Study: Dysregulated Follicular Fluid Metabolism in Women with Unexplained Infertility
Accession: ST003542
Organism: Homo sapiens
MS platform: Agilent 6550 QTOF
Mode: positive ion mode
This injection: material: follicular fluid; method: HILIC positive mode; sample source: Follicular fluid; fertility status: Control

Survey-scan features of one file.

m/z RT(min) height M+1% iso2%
283.187 0.27 1.5e3 - -
272.148 0.42 1.1e3 - -
172.152 0.42 1.0e3 - -
157.167 0.56 1.5e3 - -
411.224 0.63 1.3e3 - -
158.151 0.79 1.4e3 - -
374.731 0.79 1.2e3 - -
253.162 0.79 1.2e3 - -
228.266 0.96 8.5e3 - -
256.297 0.96 6.5e3 - -
284.328 0.96 5.0e3 - -
672.519 1.05 7.9e3 - -
257.198 1.05 7.2e3 - -
452.389 1.05 6.7e3 - -
473.339 1.10 7.6e3 - -
182.188 1.14 8.2e3 - -
243.119 1.14 8.1e3 - -
657.361 1.14 7.9e3 - -
509.302 1.14 7.2e3 - -
244.223 1.14 6.8e3 - -
153.137 1.14 6.5e3 - -
503.300 1.18 8.3e3 - -
465.281 1.18 8.0e3 - -
253.161 1.18 7.6e3 - -
215.123 1.18 7.5e3 - -
365.153 1.18 7.3e3 - -
675.379 1.18 6.8e3 - -
101.106 1.18 6.0e3 - -
325.228 1.18 5.2e3 - -
522.335 1.18 5.2e3 - -
365.218 1.18 5.1e3 - -
333.182 1.18 5.0e3 - -
240.177 1.22 8.4e3 - -
384.220 1.22 8.2e3 - -
311.212 1.22 8.0e3 - -
449.173 1.22 7.3e3 - -
277.104 1.22 6.6e3 - -
339.369 1.22 6.6e3 - -
928.303 1.22 6.2e3 - -
252.160 1.22 6.0e3 - -
163.120 1.22 5.6e3 - -
476.251 1.22 5.5e3 - -
364.189 1.22 5.5e3 - -
426.270 1.22 4.8e3 - -
151.094 1.22 4.3e3 - -
125.105 1.22 3.6e3 - -
227.173 1.28 7.6e3 - -
249.155 1.28 6.5e3 - -
361.123 1.28 6.3e3 - -
232.041 1.28 4.7e3 - -
229.139 1.28 4.2e3 - -
233.076 1.33 7.5e3 - -
110.059 1.33 6.7e3 - -
317.099 1.33 4.3e3 - -
186.219 1.33 3.4e3 - -
144.100 1.39 4.8e3 - -
340.256 1.44 8.5e3 - -
118.063 1.44 8.0e3 - -
144.078 1.44 6.4e3 - -
143.072 1.44 6.2e3 - -
184.129 1.44 5.8e3 - -
257.040 1.44 4.1e3 - -
117.056 1.44 4.1e3 - -
154.063 1.44 3.7e3 - -
130.064 1.44 2.9e3 - -
340.194 1.44 2.9e3 - -
206.136 1.44 2.9e3 - -
537.389 1.44 2.8e3 - -
378.330 1.44 2.0e3 - -
402.161 1.44 1.7e3 - -
160.131 1.50 8.3e3 - -
588.546 1.50 5.5e3 - -
413.261 1.50 4.4e3 - -
686.431 1.50 3.7e3 - -
355.364 1.50 1.6e3 - -
441.327 1.57 8.6e3 - -
560.515 1.57 6.8e3 - -
221.167 1.57 6.1e3 - -
275.091 1.57 5.6e3 - -
145.005 1.57 5.4e3 - -
126.994 1.57 4.5e3 - -
287.071 1.57 4.1e3 - -
144.020 1.57 3.9e3 - -
146.116 1.57 3.4e3 - -
245.097 1.57 2.5e3 - -
193.131 1.57 2.4e3 - -
526.846 1.57 1.8e3 - -
608.560 1.57 1.6e3 - -
110.983 1.63 8.6e3 - -
333.105 1.63 6.8e3 - -
223.103 1.63 6.2e3 - -
567.294 1.63 6.1e3 60 -
263.102 1.63 6.0e3 - -
153.005 1.63 5.7e3 - -
282.085 1.63 5.5e3 - -
276.086 1.63 5.2e3 - -
297.144 1.63 4.5e3 - -
355.278 1.63 4.0e3 - -
185.036 1.63 3.9e3 - -
123.115 1.63 3.9e3 - -
180.079 1.63 3.3e3 - -
280.069 1.63 3.2e3 - -
184.168 1.63 3.0e3 - -
185.136 1.63 2.9e3 - -
212.093 1.63 2.9e3 - -
699.371 1.63 2.9e3 79 -
575.486 1.63 2.8e3 - -
615.573 1.63 2.8e3 - -
291.136 1.63 2.7e3 - -
423.221 1.63 2.7e3 - -
265.121 1.63 2.7e3 - -
144.980 1.63 2.6e3 - -
283.129 1.63 2.5e3 - -
147.090 1.63 2.4e3 - -
179.079 1.63 2.4e3 - -
603.517 1.63 2.4e3 - -
293.016 1.63 2.3e3 - -
123.091 1.63 2.3e3 - -
347.121 1.63 2.1e3 - -
619.306 1.63 2.1e3 - -
224.129 1.63 1.9e3 - -
303.137 1.63 1.8e3 - -
606.563 1.63 1.7e3 - -
331.126 1.63 1.5e3 - -
219.131 1.71 8.3e3 - -
611.319 1.71 6.7e3 62 -
633.333 1.71 6.3e3 54 -
589.307 1.71 6.0e3 56 -
545.281 1.71 5.4e3 54 -
655.345 1.71 5.0e3 64 -
201.101 1.71 5.0e3 - -
202.911 1.71 4.9e3 - -
523.270 1.71 4.2e3 - -
229.116 1.71 4.0e3 - -
144.064 1.71 4.0e3 - -
272.966 1.71 3.9e3 - -
167.078 1.71 3.8e3 - -
501.256 1.71 3.6e3 - -
677.358 1.71 3.5e3 80 -
149.059 1.71 3.3e3 - -
782.437 1.71 3.2e3 - -
479.243 1.71 2.4e3 - -
575.280 1.71 2.4e3 - -
108.042 1.71 2.3e3 - -
663.332 1.71 2.2e3 - -
721.384 1.71 2.0e3 - -
142.094 1.71 2.0e3 - -
138.091 1.71 1.6e3 - -
743.397 1.71 1.6e3 - -
608.841 1.76 8.5e3 61 -
630.855 1.76 8.5e3 - -
652.868 1.76 7.5e3 69 -
716.428 1.76 7.3e3 - -
586.829 1.76 7.1e3 - -
650.891 1.76 7.1e3 - -
564.816 1.76 6.8e3 58 -
166.057 1.76 6.8e3 - -
674.881 1.76 6.4e3 - -
696.893 1.76 5.7e3 67 -
114.126 1.76 5.3e3 - -
542.804 1.76 5.0e3 - -
176.090 1.76 4.2e3 - -
718.907 1.76 4.1e3 64 -
520.790 1.76 3.8e3 - -
323.173 1.76 3.8e3 - -
179.117 1.76 3.7e3 - -
738.942 1.76 3.5e3 - -
160.108 1.76 3.4e3 - -
143.116 1.76 3.4e3 - -
168.060 1.76 3.4e3 - -
432.689 1.76 3.1e3 - -
430.692 1.76 2.9e3 - -
496.300 1.76 2.8e3 - -
629.380 1.76 2.8e3 - -
760.454 1.76 2.7e3 - -
695.419 1.76 2.6e3 - -
740.918 1.76 2.5e3 - -
585.355 1.76 2.4e3 - -
272.083 1.76 2.3e3 - -
233.159 1.76 2.2e3 - -
210.132 1.76 2.1e3 - -
310.136 1.76 2.0e3 - -
311.160 1.76 1.9e3 - -
195.147 1.76 1.9e3 - -
222.143 1.84 6.8e3 - -
534.305 1.84 5.8e3 - -
578.331 1.84 4.7e3 - -
228.132 1.84 4.1e3 - -
490.277 1.84 4.1e3 - -
172.166 1.84 3.9e3 - -
231.038 1.84 3.8e3 - -
207.083 1.84 3.7e3 - -
473.257 1.84 2.9e3 - -
166.121 1.84 2.3e3 - -
362.175 1.84 2.2e3 - -
429.230 1.84 2.1e3 - -
223.144 1.84 2.1e3 - -
309.235 1.84 1.9e3 - -
109.076 1.84 1.8e3 - -
339.192 1.84 1.7e3 - -
201.158 1.84 1.7e3 - -
475.320 1.90 6.1e3 - -
352.186 1.90 3.2e3 - -
369.294 1.90 3.2e3 - -
243.075 1.90 3.1e3 - -
446.238 1.90 2.3e3 - -
177.084 1.90 1.8e3 - -
249.153 1.90 1.7e3 - -
321.129 1.90 1.6e3 - -
275.029 1.97 8.1e3 - -
627.314 1.97 7.6e3 31 -
224.044 1.97 4.7e3 - -
124.110 1.97 4.7e3 - -
555.236 1.97 4.2e3 - -
671.340 1.97 3.5e3 - -
707.484 1.97 2.5e3 - -
168.137 1.97 2.4e3 - -
423.161 1.97 2.4e3 - -
599.261 1.97 2.3e3 - -
164.089 1.97 1.6e3 - -
448.662 1.97 1.5e3 - -
427.039 1.97 1.4e3 - -
399.304 2.03 5.1e3 - -
511.210 2.03 4.2e3 - -
119.080 2.03 3.7e3 - -
413.319 2.03 3.5e3 - -
429.314 2.03 3.1e3 - -
467.184 2.03 3.1e3 - -
247.126 2.03 2.9e3 - -
285.082 2.03 2.8e3 - -
531.381 2.03 2.7e3 - -
517.364 2.03 2.3e3 - -
501.371 2.03 2.1e3 - -
327.098 2.03 1.5e3 - -
363.159 2.11 7.0e3 - -
170.079 2.11 5.5e3 - -
298.094 2.11 4.2e3 - -
457.345 2.11 2.8e3 - -
152.069 2.11 2.6e3 - -
473.340 2.11 2.3e3 - -
575.407 2.11 2.1e3 - -
619.433 2.11 1.7e3 - -
444.332 2.11 1.6e3 - -
545.396 2.11 1.4e3 - -
488.358 2.11 1.1e3 - -
666.518 2.11 9.7e2 - -
136.060 2.18 3.9e3 - -
561.389 2.18 1.9e3 - -
202.068 2.27 6.3e3 - -
219.096 2.27 4.1e3 - -
160.058 2.27 3.0e3 - -
475.254 2.27 1.7e3 - -
174.158 2.35 5.4e3 - -
204.138 2.35 2.3e3 - -
217.131 2.35 2.1e3 - -
146.090 2.35 1.5e3 - -
428.695 2.35 1.2e3 - -
777.481 2.35 1.1e3 - -
457.182 2.35 1.1e3 - -
215.044 2.43 8.1e3 - -
259.126 2.43 7.7e3 12 -
299.118 2.43 5.0e3 - -
218.968 2.43 4.9e3 - -
371.159 2.43 3.9e3 - -
232.982 2.43 2.4e3 - -
153.136 2.43 1.1e3 - -
357.144 2.47 3.5e3 - -
277.135 2.47 1.7e3 - -
216.920 2.47 1.6e3 - -
432.185 2.47 9.2e2 - -
206.044 2.55 2.6e3 - -
111.079 2.55 2.6e3 - -
130.106 2.55 1.6e3 - -
360.245 2.55 1.5e3 - -
222.020 2.55 1.4e3 - -
430.188 2.55 1.1e3 - -
604.566 2.55 9.9e2 - -
334.108 2.55 9.8e2 - -
134.077 2.59 7.2e3 - -
721.259 2.59 3.2e3 - -
104.069 2.59 3.1e3 - -
184.062 2.59 2.1e3 - -
229.116 2.59 1.9e3 - -
191.110 2.59 1.7e3 - -
172.105 2.59 1.7e3 - -
249.143 2.59 1.5e3 - -
399.166 2.64 7.3e3 24 -
142.086 2.64 2.7e3 - -
112.075 2.64 2.2e3 - -
172.093 2.64 2.1e3 - -
421.147 2.64 1.9e3 - -
361.230 2.64 1.6e3 - -
309.146 2.64 1.6e3 - -
132.985 2.64 1.4e3 - -
372.734 2.64 1.3e3 - -
340.132 2.64 1.2e3 - -
459.245 2.64 1.1e3 - -
135.084 2.64 1.1e3 - -
740.452 2.64 9.8e2 - -
620.540 2.64 9.5e2 - -
767.567 2.64 9.1e2 - -
251.032 2.71 5.5e3 - -
233.110 2.71 5.4e3 - -
200.146 2.71 4.4e3 - -
257.041 2.71 3.1e3 - -
305.164 2.71 3.1e3 - -
204.066 2.71 2.7e3 - -
115.122 2.71 2.6e3 - -
319.132 2.71 2.5e3 - -
216.132 2.71 2.2e3 - -
145.059 2.71 1.9e3 - -
354.165 2.71 1.8e3 - -
193.117 2.71 1.6e3 - -
581.566 2.71 1.5e3 - -
410.930 2.71 1.4e3 - -
524.848 2.71 1.4e3 - -
226.137 2.71 1.3e3 - -
187.086 2.71 1.2e3 - -
236.096 2.71 1.2e3 - -
347.121 2.71 1.2e3 - -
765.569 2.71 1.1e3 - -
246.133 2.71 1.1e3 - -
254.103 2.71 1.0e3 - -
504.624 2.71 1.0e3 - -
416.209 2.71 1.0e3 - -
611.281 2.71 9.6e2 - -
682.492 2.71 8.9e2 - -
263.072 2.71 8.5e2 - -
288.152 2.76 3.6e3 - -
280.161 2.76 3.3e3 - -
275.096 2.76 3.3e3 - -
297.114 2.76 2.6e3 - -
171.111 2.76 1.6e3 - -
112.894 2.76 1.6e3 - -
610.616 2.76 1.5e3 - -
794.415 2.76 1.4e3 - -
380.183 2.76 1.4e3 - -
311.159 2.76 1.4e3 - -
802.403 2.76 1.3e3 - -
172.131 2.76 1.2e3 - -
289.121 2.76 1.2e3 - -
765.535 2.76 1.2e3 - -
128.079 2.76 1.2e3 - -
221.126 2.76 1.1e3 - -
433.204 2.76 1.1e3 - -
528.843 2.76 1.1e3 - -
218.083 2.76 1.0e3 - -
638.615 2.76 1.0e3 - -
732.539 2.76 9.6e2 - -
273.165 2.76 9.6e2 - -
358.146 2.76 9.3e2 - -
624.534 2.76 9.2e2 - -
762.611 2.76 8.9e2 - -
404.145 2.76 8.9e2 - -
200.235 2.76 8.4e2 - -
400.307 2.76 8.2e2 - -
766.526 2.76 7.1e2 - -
215.100 2.80 5.9e3 - -
156.101 2.80 4.3e3 - -
798.409 2.80 2.9e3 - -
188.033 2.80 2.8e3 - -
796.412 2.80 2.8e3 - -
736.535 2.80 2.4e3 49 -
778.546 2.80 2.0e3 58 -
310.136 2.80 1.7e3 - -
814.382 2.80 1.5e3 - -
214.141 2.80 1.5e3 - -
374.731 2.80 1.3e3 - -
192.120 2.80 1.2e3 - -
772.524 2.80 1.1e3 - -
127.071 2.80 1.1e3 - -
680.491 2.80 1.0e3 - -
295.080 2.80 1.0e3 - -
327.198 2.80 9.6e2 - -
793.455 2.80 8.8e2 - -
737.494 2.80 8.6e2 - -
270.049 2.80 7.7e2 - -
151.059 2.86 8.4e3 - -
132.100 2.86 6.8e3 - -
243.081 2.86 4.4e3 - -
200.093 2.86 3.5e3 - -
273.098 2.86 2.6e3 - -
704.419 2.86 2.1e3 59 -
190.081 2.86 2.0e3 - -
237.100 2.86 2.0e3 - -
302.058 2.86 1.5e3 - -
277.119 2.86 1.3e3 - -
314.178 2.86 1.3e3 - -
812.386 2.86 1.3e3 - -
816.380 2.86 1.3e3 - -
576.365 2.86 1.1e3 - -
139.086 2.86 1.1e3 - -
749.511 2.86 1.1e3 - -
210.084 2.86 1.1e3 - -
157.097 2.86 1.1e3 - -
140.076 2.86 1.0e3 - -
541.441 2.86 9.9e2 - -
269.109 2.86 9.8e2 - -
153.065 2.86 9.6e2 - -
394.210 2.86 8.6e2 - -
